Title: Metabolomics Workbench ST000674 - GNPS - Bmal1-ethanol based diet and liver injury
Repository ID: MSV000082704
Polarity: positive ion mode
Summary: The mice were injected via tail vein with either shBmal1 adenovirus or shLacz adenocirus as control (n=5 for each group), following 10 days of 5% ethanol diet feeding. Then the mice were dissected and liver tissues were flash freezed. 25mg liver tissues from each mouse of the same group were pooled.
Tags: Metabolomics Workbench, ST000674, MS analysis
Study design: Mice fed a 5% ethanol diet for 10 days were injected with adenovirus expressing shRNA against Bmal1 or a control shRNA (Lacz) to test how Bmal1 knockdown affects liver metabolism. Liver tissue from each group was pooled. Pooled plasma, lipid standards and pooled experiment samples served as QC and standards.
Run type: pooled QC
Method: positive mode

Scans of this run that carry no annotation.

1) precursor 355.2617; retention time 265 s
BIG PEAKS (over 30%): 355.260 / 338.345 | SMALL PEAKS (up to 5%): 303.299 / 234.902 / 199.067 / 165.070 / 153.157 / 97.105

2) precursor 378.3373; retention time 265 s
BIG PEAKS (over 30%): 378.334 / 256.967 | MID-SIZE PEAKS (5 to 30%): 361.314 / 361.204 / 361.082 / 318.024 / 308.992 / 284.969 / 279.084 / 257.983 / 256.957 / 201.044 | SMALL PEAKS (up to 5%): 268.982 / 121.103

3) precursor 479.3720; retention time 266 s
BIG PEAKS (over 30%): 88.113 | MID-SIZE PEAKS (5 to 30%): 444.355 / 435.156 / 426.371 / 419.347 / 417.379 / 372.104 / 89.117 | SMALL PEAKS (up to 5%): 444.380

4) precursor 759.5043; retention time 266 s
BIG PEAKS (over 30%): 759.499 / 219.172 / 184.072 | MID-SIZE PEAKS (5 to 30%): 742.473 / 618.512 / 616.176 / 600.510 / 185.076 / 177.129 / 125.002

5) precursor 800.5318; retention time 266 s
BIG PEAKS (over 30%): 782.556 / 184.074 | MID-SIZE PEAKS (5 to 30%): 782.508 / 764.541 / 659.542 / 659.505 / 641.502 / 617.180 / 589.474 / 339.284 / 149.026 / 59.064 | SMALL PEAKS (up to 5%): 616.186 / 463.358 / 391.281

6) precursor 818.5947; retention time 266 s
BIG PEAKS (over 30%): 818.587 | MID-SIZE PEAKS (5 to 30%): 800.581 / 184.073 | SMALL PEAKS (up to 5%): 801.533 / 782.553 / 759.451 / 758.445 / 757.415 / 718.491 / 635.464

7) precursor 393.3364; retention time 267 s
BIG PEAKS (over 30%): 393.332 / 151.027 / 150.026 / 149.023 | MID-SIZE PEAKS (5 to 30%): 281.160 / 280.158 / 169.041 / 168.046 / 167.034 / 137.095 / 122.033 / 93.069 | SMALL PEAKS (up to 5%): 57.076

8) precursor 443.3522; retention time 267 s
BIG PEAKS (over 30%): 443.352 | MID-SIZE PEAKS (5 to 30%): 425.360 / 425.333 / 415.351 / 243.137 / 191.107 / 179.066 / 177.088 | SMALL PEAKS (up to 5%): 275.105 / 229.115 / 205.124 / 189.094 / 179.079 / 83.089

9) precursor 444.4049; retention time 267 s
BIG PEAKS (over 30%): 444.401 | MID-SIZE PEAKS (5 to 30%): 426.343 / 409.333 / 315.183 / 311.297 / 179.072 / 174.150 | SMALL PEAKS (up to 5%): 426.372 / 399.254 / 253.160 / 203.115 / 178.094 / 171.061 / 165.095 / 118.129 / 103.077 / 88.113 / 81.068

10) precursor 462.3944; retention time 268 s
BIG PEAKS (over 30%): 427.250 | MID-SIZE PEAKS (5 to 30%): 462.397 / 444.378 / 247.064 / 179.002 | SMALL PEAKS (up to 5%): 427.401 / 164.983

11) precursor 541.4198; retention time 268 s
BIG PEAKS (over 30%): 541.417 | MID-SIZE PEAKS (5 to 30%): 459.315 / 421.320 / 59.064 | SMALL PEAKS (up to 5%): 209.034

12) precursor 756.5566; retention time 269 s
BIG PEAKS (over 30%): 756.547 | MID-SIZE PEAKS (5 to 30%): 615.497 / 597.482 / 545.448 / 184.072 | SMALL PEAKS (up to 5%): 738.530 / 738.499 / 738.469 / 720.486 / 660.148 / 551.491 / 337.268 / 330.277 / 313.274 / 311.260 / 285.237 / 237.145 / 105.069

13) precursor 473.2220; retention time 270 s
BIG PEAKS (over 30%): 473.221 / 417.159 | MID-SIZE PEAKS (5 to 30%): 361.097 / 147.020 | SMALL PEAKS (up to 5%): 305.033 / 229.002 / 165.031

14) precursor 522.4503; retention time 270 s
BIG PEAKS (over 30%): 522.453 / 504.384 / 489.418 / 487.379 / 428.370 / 184.072 / 132.138 / 88.113 | MID-SIZE PEAKS (5 to 30%): 505.428 / 504.402 / 504.355 / 462.281 / 416.292 / 360.330 / 331.265 / 164.093 / 86.098 | SMALL PEAKS (up to 5%): 427.354 / 60.082

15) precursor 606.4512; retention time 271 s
BIG PEAKS (over 30%): 606.451 | MID-SIZE PEAKS (5 to 30%): 588.435 / 409.379 / 184.073 | SMALL PEAKS (up to 5%): 427.397 / 409.404 / 400.155 / 399.150 / 269.130 / 258.105 / 231.200 / 217.195 / 208.061 / 203.178 / 177.164 / 149.131 / 135.124 / 133.097 / 133.053 / 109.104 / 104.109

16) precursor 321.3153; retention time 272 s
BIG PEAKS (over 30%): 321.315 | MID-SIZE PEAKS (5 to 30%): 303.299 | SMALL PEAKS (up to 5%): 289.258 / 157.056 / 137.131 / 135.111 / 121.103 / 83.085 / 71.089 / 69.073 / 55.060

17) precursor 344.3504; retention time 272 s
BIG PEAKS (over 30%): 344.351 / 327.081 | MID-SIZE PEAKS (5 to 30%): 327.009 / 251.000 | SMALL PEAKS (up to 5%): 327.202 / 233.034 / 215.021 / 174.992 / 98.985

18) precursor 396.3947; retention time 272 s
BIG PEAKS (over 30%): 396.392 / 88.113 / 59.063 | MID-SIZE PEAKS (5 to 30%): 338.340 / 337.319

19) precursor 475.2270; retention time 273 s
BIG PEAKS (over 30%): 475.226 / 419.165 | MID-SIZE PEAKS (5 to 30%): 418.163 / 417.159 / 363.103 / 362.099 / 361.100 / 335.176 / 147.022 | SMALL PEAKS (up to 5%): 307.040 / 279.120

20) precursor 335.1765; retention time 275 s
BIG PEAKS (over 30%): 335.177 | MID-SIZE PEAKS (5 to 30%): 283.147 / 281.137 / 279.111 / 277.133 / 271.204 / 243.177 / 223.052 / 215.152 / 193.041 | SMALL PEAKS (up to 5%): 271.216 / 256.182 / 241.167 / 223.046 / 214.941 / 213.132 / 197.130 / 192.087 / 175.026 / 173.140 / 159.114 / 159.087 / 155.085 / 149.025 / 131.092 / 57.073

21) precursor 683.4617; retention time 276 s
BIG PEAKS (over 30%): 683.467 / 623.315 | MID-SIZE PEAKS (5 to 30%): 622.311 / 567.252 / 566.244 / 511.192 / 510.182

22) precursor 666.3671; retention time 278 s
BIG PEAKS (over 30%): 666.367 / 621.310 | MID-SIZE PEAKS (5 to 30%): 565.248 / 509.185

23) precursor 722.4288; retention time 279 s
BIG PEAKS (over 30%): 722.423 / 621.308 | MID-SIZE PEAKS (5 to 30%): 509.186 / 102.129 | SMALL PEAKS (up to 5%): 565.246

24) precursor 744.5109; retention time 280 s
BIG PEAKS (over 30%): 744.521 / 643.292 | MID-SIZE PEAKS (5 to 30%): 603.532 / 184.073

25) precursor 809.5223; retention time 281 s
BIG PEAKS (over 30%): 792.275 / 749.268 / 668.531 / 616.503 / 598.489 / 455.189 / 184.073 | MID-SIZE PEAKS (5 to 30%): 792.526 / 791.543 / 791.266 / 765.254 / 650.523 / 639.347 / 624.500 / 623.334 / 622.302 / 621.317 / 597.491 / 453.166 / 340.289 / 337.277 / 335.179 / 312.260 / 261.219 / 189.142 / 189.128 / 188.133 / 185.079

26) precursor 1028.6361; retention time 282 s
BIG PEAKS (over 30%): 638.338 / 621.312 | MID-SIZE PEAKS (5 to 30%): 565.246 / 509.184

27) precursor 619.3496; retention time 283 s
BIG PEAKS (over 30%): 560.162 | MID-SIZE PEAKS (5 to 30%): 617.207 / 560.187 / 558.173 / 509.185 / 500.146 / 489.345 / 451.223

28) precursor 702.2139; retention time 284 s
BIG PEAKS (over 30%): 702.212 / 445.119 / 429.088 / 371.101 / 355.070 / 341.018 | MID-SIZE PEAKS (5 to 30%): 667.176 / 644.295 / 643.291 / 297.083 / 281.052 / 266.998 / 223.063 / 207.032 | SMALL PEAKS (up to 5%): 519.142 / 315.094

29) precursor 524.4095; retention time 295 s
BIG PEAKS (over 30%): 524.403 | MID-SIZE PEAKS (5 to 30%): 506.384 / 481.364 / 184.073 | SMALL PEAKS (up to 5%): 507.471 / 507.434 / 506.352 / 489.457 / 463.373 / 447.387 / 426.432 / 383.386 / 341.308 / 309.356 / 155.010 / 104.107 / 102.131 / 98.986 / 88.112 / 75.052 / 62.061

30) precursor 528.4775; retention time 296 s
BIG PEAKS (over 30%): 405.376 / 88.114 | MID-SIZE PEAKS (5 to 30%): 511.410 / 511.354 / 487.368 / 475.441 / 468.366 / 405.328 / 261.180 / 177.112 | SMALL PEAKS (up to 5%): 493.374 / 483.383 / 201.152 / 133.088

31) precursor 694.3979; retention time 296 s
BIG PEAKS (over 30%): 694.396 | MID-SIZE PEAKS (5 to 30%): 579.534 / 74.099 | SMALL PEAKS (up to 5%): 677.371 / 634.174 / 634.146 / 633.183 / 632.164 / 630.484 / 622.313 / 621.307 / 616.172 / 581.467

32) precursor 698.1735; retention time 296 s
BIG PEAKS (over 30%): 698.183 / 638.160 | MID-SIZE PEAKS (5 to 30%): 594.166 / 521.139

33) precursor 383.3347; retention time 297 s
BIG PEAKS (over 30%): 383.338 | MID-SIZE PEAKS (5 to 30%): 365.323 / 81.072 | SMALL PEAKS (up to 5%): 325.286 / 323.223 / 284.130 / 208.171 / 157.100 / 109.098 / 88.118 / 88.111

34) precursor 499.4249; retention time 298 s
BIG PEAKS (over 30%): 499.422 / 464.381 / 338.277 | MID-SIZE PEAKS (5 to 30%): 441.295 / 439.364 / 439.340 / 373.973 / 337.270 / 264.243 / 202.152 / 201.147 / 59.063 | SMALL PEAKS (up to 5%): 482.385 / 464.422 / 439.309 / 404.034

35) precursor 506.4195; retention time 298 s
BIG PEAKS (over 30%): 506.414 / 464.333 / 88.114 | MID-SIZE PEAKS (5 to 30%): 489.216 / 488.404 / 471.216 / 446.382 / 446.352 / 446.331 / 446.320 / 308.299 / 200.932 / 74.095 | SMALL PEAKS (up to 5%): 453.206 / 445.358

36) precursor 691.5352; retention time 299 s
BIG PEAKS (over 30%): 691.533 | MID-SIZE PEAKS (5 to 30%): 674.485 / 184.071 | SMALL PEAKS (up to 5%): 593.515 / 576.496 / 391.279 / 143.158 / 59.061

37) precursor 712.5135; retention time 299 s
BIG PEAKS (over 30%): 712.521 | MID-SIZE PEAKS (5 to 30%): 88.110 | SMALL PEAKS (up to 5%): 695.544 / 616.177 / 264.259 / 250.172 / 88.118 / 59.062

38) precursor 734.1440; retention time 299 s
BIG PEAKS (over 30%): 734.143 / 638.155 / 616.174 | MID-SIZE PEAKS (5 to 30%): 674.236 / 594.168 / 521.138

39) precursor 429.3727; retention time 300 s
BIG PEAKS (over 30%): 429.377 | MID-SIZE PEAKS (5 to 30%): 205.120 / 165.092 | SMALL PEAKS (up to 5%): 179.100 / 137.093 / 88.113 / 61.048 / 59.074 / 59.063

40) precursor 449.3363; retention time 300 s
BIG PEAKS (over 30%): 449.339 / 59.064 | MID-SIZE PEAKS (5 to 30%): 431.395 / 164.110

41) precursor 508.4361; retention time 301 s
BIG PEAKS (over 30%): 508.433 | MID-SIZE PEAKS (5 to 30%): 490.321 / 463.375 / 445.359 / 341.282 / 118.082 | SMALL PEAKS (up to 5%): 491.283 / 445.385 / 323.265 / 179.074 / 118.130 / 118.120

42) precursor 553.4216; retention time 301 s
BIG PEAKS (over 30%): 59.063 | MID-SIZE PEAKS (5 to 30%): 424.209 / 87.089

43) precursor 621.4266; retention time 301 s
BIG PEAKS (over 30%): 621.426 | MID-SIZE PEAKS (5 to 30%): 565.248 / 509.186 | SMALL PEAKS (up to 5%): 603.402 / 561.348 / 538.263 / 526.219 / 491.369 / 453.122 / 433.153 / 397.059 / 335.178 / 279.113 / 271.205 / 241.058 / 223.052 / 215.140

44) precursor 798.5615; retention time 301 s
BIG PEAKS (over 30%): 798.557 | MID-SIZE PEAKS (5 to 30%): 780.547 / 184.073 | SMALL PEAKS (up to 5%): 739.482 / 657.512 / 615.495 / 391.284 / 149.025

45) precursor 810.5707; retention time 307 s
BIG PEAKS (over 30%): 625.510 | MID-SIZE PEAKS (5 to 30%): 624.503 / 623.499 / 599.503 | SMALL PEAKS (up to 5%): 617.514 / 184.073

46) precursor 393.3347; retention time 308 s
BIG PEAKS (over 30%): 393.334 / 150.026 / 149.023 | MID-SIZE PEAKS (5 to 30%): 169.040 / 168.037 / 151.028 | SMALL PEAKS (up to 5%): 375.274 / 281.163 / 280.155 / 263.153 / 71.085

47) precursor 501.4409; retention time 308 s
BIG PEAKS (over 30%): 483.336 / 466.285 / 457.346 / 413.265 / 59.063

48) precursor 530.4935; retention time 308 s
BIG PEAKS (over 30%): 530.492 / 88.114 | MID-SIZE PEAKS (5 to 30%): 495.427 / 470.317 / 431.347

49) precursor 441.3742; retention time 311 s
BIG PEAKS (over 30%): 441.379 / 121.097 | MID-SIZE PEAKS (5 to 30%): 423.370 / 256.134 / 175.148 / 159.117 / 59.065

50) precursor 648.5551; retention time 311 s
BIG PEAKS (over 30%): 648.554 / 391.283 / 373.274 / 355.262 | MID-SIZE PEAKS (5 to 30%): 631.525 / 631.443 / 337.249

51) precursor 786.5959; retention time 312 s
BIG PEAKS (over 30%): 786.594 / 601.508 | MID-SIZE PEAKS (5 to 30%): 600.507 / 599.506 / 184.073 | SMALL PEAKS (up to 5%): 768.563 / 677.493 / 575.494 / 314.278 / 313.273
